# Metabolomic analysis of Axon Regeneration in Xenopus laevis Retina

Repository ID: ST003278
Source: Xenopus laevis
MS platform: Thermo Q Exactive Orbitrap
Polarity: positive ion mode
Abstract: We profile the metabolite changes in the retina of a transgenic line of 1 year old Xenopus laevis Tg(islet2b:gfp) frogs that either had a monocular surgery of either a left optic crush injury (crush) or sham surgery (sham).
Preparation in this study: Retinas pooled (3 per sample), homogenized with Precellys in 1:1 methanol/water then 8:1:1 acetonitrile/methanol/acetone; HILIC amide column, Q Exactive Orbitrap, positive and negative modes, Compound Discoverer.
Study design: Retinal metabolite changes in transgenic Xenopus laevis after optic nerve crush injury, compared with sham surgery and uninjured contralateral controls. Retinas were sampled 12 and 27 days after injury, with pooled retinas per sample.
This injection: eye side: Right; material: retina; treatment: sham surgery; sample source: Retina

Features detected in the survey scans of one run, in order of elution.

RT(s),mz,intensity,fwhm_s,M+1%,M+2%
231,654.396,1.1e5,9,-,-
231,610.370,1.1e5,9,-,-
231,173.107,1.1e5,13,-,-
231,421.316,1.0e5,5,-,-
233,178.072,9.3e5,13,8,-
233,180.058,3.9e5,8,-,-
233,236.150,3.7e5,13,-,-
233,432.237,2.5e5,9,-,-
233,301.328,1.7e5,10,-,-
233,138.042,1.6e5,12,-,-
233,228.101,1.6e5,9,-,-
233,838.536,1.5e5,12,-,-
233,286.309,1.4e5,14,-,-
233,159.027,1.1e5,8,-,-
233,256.263,1.1e5,12,-,-
234,280.096,5.2e5,13,-,-
234,270.315,1.4e5,12,-,-
234,288.289,1.1e5,10,-,-
236,220.152,4.5e5,8,-,-
236,426.356,2.9e5,12,32,-
236,472.341,1.2e5,8,-,-
236,322.294,1.1e5,18,-,-
236,274.200,1.1e5,12,-,-
237,528.307,8.3e5,12,33,-
237,480.307,8.1e5,12,-,-
237,881.513,3.1e5,28,-,-
237,478.291,2.9e5,13,-,-
237,153.138,2.9e5,12,-,-
237,990.656,1.6e5,10,-,-
237,448.340,1.5e5,6,-,-
237,131.571,1.2e5,10,-,-
237,556.338,1.1e5,34,-,-
238,139.069,1.4e5,105,-,-
238,677.340,1.3e5,23,-,-
238,530.322,1.2e5,9,-,-
239,82.048,6.2e5,7,-,-
239,303.105,2.6e5,5,-,-
239,522.332,1.8e5,7,-,-
240,880.509,6.5e5,19,-,-
240,529.300,3.3e5,13,-,-
240,454.291,3.1e5,12,19,-
240,703.573,2.8e5,12,51,-
240,86.097,2.7e5,7,-,-
240,452.276,2.7e5,10,21,-
240,184.070,2.6e5,6,-,-
240,526.270,2.5e5,9,-,-
240,481.310,2.1e5,15,-,-
240,509.342,1.9e5,36,-,-
240,526.318,1.5e5,5,-,-
240,490.190,1.5e5,27,-,-
241,521.341,1.2e6,28,-,-
241,548.369,3.3e5,26,-,-
241,142.083,2.8e5,22,-,-
241,572.369,2.3e5,14,-,-
241,502.282,1.8e5,9,-,-
241,550.385,1.3e5,10,-,-
241,524.275,1.2e5,16,42,-
241,510.354,1.1e5,38,-,-
243,882.524,1.5e5,21,84,-
244,113.107,1.1e6,13,-,-
244,83.056,2.3e5,8,-,-
244,550.327,1.8e5,8,-,-
244,566.322,1.6e5,25,-,-
244,551.329,1.2e5,8,-,-
244,506.322,1.2e5,30,-,-
244,596.369,1.1e5,27,-,-
245,494.303,1.4e5,13,-,-
245,568.300,1.4e5,18,-,-
246,206.174,1.2e5,6,-,-
248,80.050,4.8e5,7,-,-
249,83.057,2.6e5,5,-,-
249,83.068,1.4e5,13,-,-
249,168.122,1.1e5,10,-,-
251,508.338,7.3e5,26,-,-
251,84.058,6.7e5,10,-,-
251,568.356,5.8e5,20,30,-
251,492.307,5.1e5,25,26,-
251,522.370,1.5e5,26,40,-
251,991.667,1.4e5,9,-,-
251,90.055,1.3e5,94,-,-
251,152.053,1.2e5,15,-,-
251,102.130,1.1e5,18,-,-
252,141.138,1.3e6,26,-,-
252,468.307,8.0e5,27,26,-
252,524.369,7.8e5,35,40,-
252,518.322,7.7e5,27,28,-
252,104.107,5.0e5,9,-,-
252,482.322,3.3e5,29,27,-
252,193.083,3.2e5,20,-,-
252,989.653,2.8e5,14,-,-
252,525.362,2.7e5,24,-,-
252,516.306,2.4e5,27,-,-
252,522.374,2.4e5,26,25,-
252,590.320,1.7e5,47,-,-
252,584.333,1.7e5,16,-,-
252,144.138,1.6e5,40,-,-
252,568.374,1.5e5,24,-,-
252,466.291,1.5e5,17,-,-
252,987.637,1.4e5,9,-,-
252,504.343,1.2e5,5,-,-
252,549.373,1.2e5,21,-,-
253,100.087,5.0e5,13,-,-
253,568.318,3.0e5,12,-,-
254,153.090,9.3e5,6,-,-
254,117.113,2.8e5,5,-,-
254,155.087,2.6e5,5,-,-
254,296.209,2.0e5,13,-,-
255,153.060,7.1e5,20,-,-
255,153.053,2.5e5,17,-,-
255,270.090,1.2e5,20,-,-
256,197.114,3.0e5,21,-,-
257,87.056,2.5e5,24,-,-
257,322.240,1.5e5,21,-,-
257,103.125,1.2e5,35,-,-
258,158.153,1.2e6,29,10,-
258,143.117,2.2e5,83,-,-
258,317.279,1.3e5,13,-,-
258,114.091,1.3e5,137,-,-
258,315.263,1.1e5,26,-,-
259,269.087,8.4e5,19,-,-
259,246.205,7.8e5,21,16,-
259,84.058,7.0e5,30,-,-
259,104.107,6.2e5,4,-,-
259,554.391,4.7e5,13,23,-
259,572.297,2.2e5,16,30,-
259,169.083,1.7e5,19,-,-
259,600.375,1.7e5,10,-,-
259,602.391,1.5e5,20,-,-
259,550.329,1.4e5,13,-,-
259,167.117,1.3e5,34,-,-
259,85.076,1.3e5,16,-,-
260,295.128,7.9e5,14,15,-
260,82.048,6.5e5,42,-,-
260,580.406,6.4e5,14,33,-
260,552.375,5.2e5,9,30,-
260,210.109,2.7e5,13,-,-
260,578.391,1.1e5,6,-,-
261,164.091,1.8e5,51,-,-
261,615.338,1.2e5,12,-,-
263,342.130,1.1e6,6,14,-
263,500.239,1.0e6,6,24,-
263,460.208,8.5e5,5,-,-
263,420.177,8.0e5,5,21,-
263,440.239,7.7e5,5,27,-
263,380.146,6.8e5,6,-,-
263,476.239,6.3e5,6,-,-
263,436.208,5.9e5,6,18,-
263,578.904,5.9e5,4,-,-
263,384.177,5.4e5,6,-,-
263,340.114,5.1e5,7,-,-
263,454.182,4.8e5,4,24,-
263,396.177,4.3e5,5,-,-
263,494.213,3.9e5,6,-,-
263,199.001,3.6e5,6,-,-
263,564.888,3.3e5,4,-,-
263,300.083,3.2e5,4,-,-
263,516.270,3.1e5,8,27,-
263,414.151,3.1e5,6,-,-
263,416.166,2.8e5,4,-,-
263,356.146,2.3e5,8,-,-
263,370.161,2.3e5,4,-,-
263,554.904,2.3e5,4,-,-
263,650.437,2.1e5,5,-,-
263,196.003,2.0e5,10,-,-
263,534.245,1.9e5,4,-,-
263,446.213,1.8e5,4,-,-
263,376.135,1.7e5,4,-,-
263,452.239,1.6e5,4,-,-
263,434.192,1.5e5,4,-,-
263,464.239,1.4e5,4,-,-
263,424.208,1.3e5,4,-,-
263,200.996,1.2e5,6,-,-
263,580.359,1.2e5,7,-,-
263,240.027,1.2e5,6,-,-
265,83.068,1.4e5,5,-,-
265,102.129,1.3e5,15,-,-
265,616.323,1.0e5,13,-,-
266,522.374,1.4e5,8,-,-
267,256.299,7.2e5,13,18,-
267,360.361,2.1e5,12,-,-
267,734.568,1.9e5,13,50,-
267,271.273,1.8e5,13,-,-
267,388.253,1.5e5,22,-,-
267,576.409,1.3e5,18,-,-
267,879.570,1.3e5,10,71,-
268,337.239,2.6e5,8,-,-
268,835.602,1.9e5,9,-,-
268,620.435,1.6e5,8,-,-
268,195.098,1.6e5,17,-,-
268,314.304,1.2e5,14,-,-
268,313.320,1.1e5,14,-,-
268,348.209,1.1e5,10,-,-
268,228.231,1.0e5,14,-,-
269,332.330,9.2e5,10,26,-
269,154.072,8.1e5,12,-,-
269,806.567,6.3e5,9,49,-
269,298.309,5.6e5,12,21,-
269,300.325,4.2e5,9,19,-
269,146.117,3.3e5,7,-,-
269,318.291,2.8e5,14,-,-
